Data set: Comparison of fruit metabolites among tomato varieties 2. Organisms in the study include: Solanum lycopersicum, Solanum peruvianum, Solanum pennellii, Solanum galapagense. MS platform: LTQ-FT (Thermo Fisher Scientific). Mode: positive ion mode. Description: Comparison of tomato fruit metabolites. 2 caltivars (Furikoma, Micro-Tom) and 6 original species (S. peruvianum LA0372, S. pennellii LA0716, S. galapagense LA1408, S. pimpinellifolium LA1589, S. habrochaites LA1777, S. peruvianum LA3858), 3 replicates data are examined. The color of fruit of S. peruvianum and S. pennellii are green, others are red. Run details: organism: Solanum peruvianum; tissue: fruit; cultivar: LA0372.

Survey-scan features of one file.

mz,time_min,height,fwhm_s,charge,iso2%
594.403,19.91,3.9e5,8,1,-
684.398,19.91,3.8e5,8,-,-
525.780,19.91,3.5e5,8,2,-
1050.559,19.91,2.3e5,8,-,-
1140.556,19.91,1.6e5,8,-,-
579.290,19.91,9.1e4,8,-,-
533.776,20.01,1.1e6,8,2,-
610.397,20.01,8.0e5,8,1,4
1066.550,20.01,2.6e5,8,1,-
473.203,20.04,1.0e5,9,-,-
449.167,20.04,9.2e4,7,-,-
977.297,20.04,8.2e4,11,1,-
611.162,20.10,1.6e6,9,1,-
235.181,20.10,3.0e5,20,-,-
611.150,20.10,2.1e5,7,1,-
525.779,20.13,1.2e6,7,2,-
1050.555,20.13,1.1e6,7,1,16
594.402,20.13,9.5e5,7,1,-
534.294,20.13,2.2e5,7,2,-
623.200,20.13,1.9e5,7,-,-
432.349,20.13,1.0e5,7,-,-
457.157,20.16,1.7e5,36,-,-
533.261,20.19,3.2e5,7,1,-
619.212,20.19,2.7e5,9,-,-
540.767,20.22,1.2e6,9,2,-
1080.533,20.22,9.9e5,7,1,-
624.378,20.22,9.8e5,7,1,-
1081.037,20.22,4.6e5,5,2,-
549.282,20.22,3.2e5,7,-,-
462.324,20.22,3.1e5,7,-,-
369.119,20.28,2.7e5,11,1,-
933.271,20.28,7.2e4,15,-,-
653.209,20.31,1.2e5,7,-,-
235.181,20.34,3.3e5,11,-,-
476.192,20.37,3.4e5,7,1,-
252.087,20.40,4.4e5,11,1,-
473.202,20.40,1.9e5,10,1,-
539.758,20.40,1.3e5,10,2,-
622.360,20.40,1.2e5,11,1,-
1078.510,20.40,8.8e4,10,1,-
492.187,20.44,9.9e4,8,-,-
235.181,20.53,3.2e5,17,-,-
1050.554,20.53,2.1e5,7,1,-
525.779,20.53,1.6e5,7,-,-
594.403,20.53,1.6e5,7,-,-
666.387,20.56,8.4e5,7,1,4
561.771,20.56,8.2e5,7,2,-
1122.539,20.56,6.7e5,7,1,17
457.157,20.56,1.5e5,17,1,-
561.761,20.56,1.1e5,7,2,-
570.285,20.56,1.1e5,7,2,-
369.119,20.59,1.1e5,7,-,-
933.271,20.59,7.4e4,17,1,-
554.781,20.65,6.9e5,9,2,-
652.408,20.65,6.5e5,7,1,-
1108.561,20.65,6.5e5,7,1,19
563.296,20.65,1.3e5,7,-,-
554.772,20.65,9.1e4,7,-,-
443.156,20.65,7.8e4,7,-,-
664.371,20.68,1.6e5,7,-,-
560.764,20.68,1.5e5,7,-,-
1120.526,20.68,1.3e5,11,-,-
378.036,20.71,3.2e5,11,-,-
461.145,20.78,9.4e4,8,-,-
235.181,20.84,3.2e5,17,-,-
457.156,20.91,1.5e5,7,1,-
570.285,20.91,1.1e5,5,-,-
561.773,20.94,2.2e6,9,2,-
1122.544,20.94,2.2e6,9,1,18
666.389,20.94,2.0e6,9,1,7
960.493,20.94,9.3e4,9,-,-
828.443,20.94,7.0e4,9,-,-
378.038,20.97,2.6e5,13,-,-
480.747,20.97,1.3e5,7,2,-
666.374,20.97,1.2e5,9,1,-
1122.497,20.97,8.1e4,9,1,-
1062.519,21.06,3.6e5,9,1,-
463.125,21.06,2.3e5,9,-,-
606.366,21.09,3.7e5,11,1,-
531.761,21.09,3.3e5,9,2,-
595.168,21.09,2.3e5,7,1,-
704.260,21.09,8.1e4,7,-,-
380.033,21.19,9.3e4,86,-,-
610.288,21.26,9.2e4,139,-,-
625.177,21.26,7.2e4,8,-,-
235.181,21.29,3.5e5,57,-,-
376.039,21.29,3.4e5,52,1,98
675.335,21.33,1.1e5,7,-,-
893.513,21.33,1.0e5,9,-,-
1349.662,21.33,7.8e4,9,-,-
505.135,21.44,2.1e5,9,1,-
1329.640,21.44,7.2e4,11,1,-
1197.594,21.48,8.5e4,11,1,-
378.035,21.51,3.2e5,20,1,-
609.282,21.51,2.9e5,50,-,-
235.181,21.55,3.1e5,9,1,-
478.193,21.62,1.1e5,10,-,-
380.033,21.72,9.2e4,15,-,-
507.151,21.72,8.5e4,8,-,-
737.417,21.78,2.7e5,7,1,-
142.098,21.84,7.0e4,25,-,-
774.161,21.87,5.7e5,7,-,-
967.455,21.87,5.0e5,7,2,-
774.361,21.87,4.9e5,7,-,-
773.961,21.87,4.5e5,9,1,-
967.205,21.87,3.4e5,9,2,-
774.561,21.87,2.6e5,10,-,-
773.762,21.87,2.0e5,5,1,-
966.955,21.87,1.7e5,12,-,-
782.764,21.87,1.3e5,7,-,-
782.364,21.87,1.2e5,7,-,-
782.564,21.87,1.2e5,7,-,-
782.964,21.87,1.0e5,7,-,-
762.754,21.90,2.0e6,7,1,-
762.954,21.90,1.6e6,9,-,-
762.554,21.90,1.6e6,9,1,-
953.195,21.90,1.5e6,7,2,-
952.945,21.90,1.3e6,7,2,-
763.154,21.90,1.2e6,9,-,-
762.356,21.90,9.7e5,7,1,-
952.696,21.90,5.0e5,9,-,-
1270.604,21.90,2.5e5,7,-,-
1032.561,21.90,2.1e5,7,1,-
1270.938,21.90,1.6e5,7,-,-
740.137,21.95,6.9e5,7,-,-
924.924,21.95,6.6e5,7,1,-
739.937,21.95,5.9e5,7,1,-
740.337,21.95,5.9e5,7,-,-
924.674,21.95,5.8e5,7,2,-
740.537,21.95,3.5e5,9,-,-
925.426,21.95,3.0e5,7,-,-
739.737,21.95,3.0e5,7,1,-
924.426,21.95,2.6e5,7,-,-
924.654,21.95,7.7e4,9,-,-
1092.575,22.04,7.1e5,7,1,16
546.786,22.04,4.6e5,7,2,-
636.415,22.04,4.3e5,7,1,-
817.374,22.04,4.1e5,7,-,-
817.174,22.04,3.4e5,7,1,-
235.181,22.04,3.3e5,19,-,-
817.574,22.04,3.2e5,9,-,-
817.774,22.04,2.5e5,7,-,-
1021.468,22.04,2.0e5,7,2,-
817.975,22.04,1.6e5,7,-,-
1021.219,22.04,1.3e5,7,2,-
816.975,22.04,1.1e5,7,-,-
805.969,22.07,5.1e5,7,1,-
806.169,22.07,4.4e5,9,-,-
805.769,22.07,4.0e5,7,1,-
806.370,22.07,3.4e5,7,-,-
1007.211,22.07,2.3e5,9,-,-
806.570,22.07,2.2e5,9,-,-
1006.963,22.07,2.0e5,7,2,-
805.570,22.07,1.9e5,7,-,-
1113.542,22.10,3.3e5,9,2,-
1007.713,22.10,1.3e5,9,-,-
457.157,22.19,1.6e5,12,1,-
416.353,22.19,8.7e4,5,-,-
1034.559,22.22,3.4e6,9,1,21
578.407,22.22,1.9e6,9,1,5
517.782,22.22,1.5e6,9,2,-
872.511,22.22,1.5e5,7,1,-
526.296,22.25,3.5e5,11,2,-
517.774,22.25,1.9e5,9,2,-
578.396,22.25,1.9e5,9,1,-
1034.494,22.25,9.9e4,9,1,-
740.464,22.25,9.8e4,9,-,-
235.181,22.28,2.7e5,10,-,-
142.098,22.28,7.2e4,10,-,-
1092.565,22.31,1.2e5,12,1,-
546.784,22.31,8.0e4,7,-,-
636.413,22.31,7.3e4,9,-,-
477.140,22.34,7.7e4,7,-,-
517.135,22.37,3.1e5,9,1,-
376.039,22.46,3.5e5,67,1,94
489.140,22.50,7.5e4,9,-,-
330.134,22.53,7.0e4,8,-,-
461.145,22.65,1.2e5,9,-,-
378.035,22.71,3.3e5,19,1,-
1069.540,22.71,1.1e5,10,2,-
491.155,22.78,9.1e4,11,1,-
235.181,22.87,3.6e5,48,-,-
609.282,22.87,3.3e5,53,-,-
1136.552,22.93,4.6e5,9,1,17
457.207,22.93,4.3e5,11,1,-
680.402,22.93,2.5e5,9,1,-
568.779,22.93,2.3e5,9,2,-
688.262,22.93,1.5e5,9,1,-
376.039,22.95,3.7e5,18,-,-
378.036,22.95,3.6e5,19,1,-
1048.573,23.01,1.1e5,7,-,-
142.098,23.07,8.4e4,9,-,-
1085.708,23.10,1.2e5,12,-,-
1085.755,23.13,2.2e6,9,2,-
1086.221,23.13,5.2e5,9,1,-
1086.471,23.13,3.2e5,9,-,-
1448.021,23.13,3.1e5,9,-,-
1448.688,23.13,1.6e5,7,-,-
1447.021,23.13,9.7e4,9,3,-
1086.003,23.16,3.2e6,9,2,-
